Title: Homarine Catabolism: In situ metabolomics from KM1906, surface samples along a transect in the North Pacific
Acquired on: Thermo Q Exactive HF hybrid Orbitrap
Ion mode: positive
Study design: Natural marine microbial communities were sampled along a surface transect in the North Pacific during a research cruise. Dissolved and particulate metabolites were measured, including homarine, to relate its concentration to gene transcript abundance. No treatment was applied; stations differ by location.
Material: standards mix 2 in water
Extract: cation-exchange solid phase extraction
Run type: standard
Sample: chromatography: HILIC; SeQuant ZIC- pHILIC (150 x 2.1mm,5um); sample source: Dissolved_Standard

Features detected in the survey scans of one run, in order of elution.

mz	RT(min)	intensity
139.050	19.05	9.5e4
137.046	19.05	7.3e4
141.066	19.05	7.0e4
204.123	19.05	4.9e4
102.055	19.05	4.5e4
87.092	19.05	4.4e4
206.139	19.05	3.9e4
223.977	19.05	3.3e4
138.055	19.05	3.3e4
117.066	19.05	3.0e4
99.067	19.05	3.0e4
73.077	19.05	2.5e4
144.066	19.07	2.9e4
148.097	19.11	2.7e4
98.962	19.11	2.5e4
86.097	19.13	2.9e4
170.154	19.13	2.5e4
136.076	19.13	2.5e4
85.052	19.14	6.4e4
96.056	19.14	4.6e4
122.060	19.14	2.4e4
120.056	19.16	4.5e4
108.045	19.16	2.9e4
241.216	19.25	4.2e4
536.166	19.25	3.1e4
424.264	19.25	2.7e4
270.909	19.25	2.5e4
108.081	19.28	3.2e4
110.060	19.28	2.8e4
280.163	19.28	2.6e4
183.175	19.28	2.5e4
199.054	19.28	2.4e4
258.110	19.30	2.9e4
195.122	19.30	2.7e4
257.968	19.30	2.4e4
98.061	19.30	2.4e4
174.113	19.31	3.5e4
77.039	19.33	5.7e4
85.077	19.33	3.1e4
84.064	19.33	2.6e4
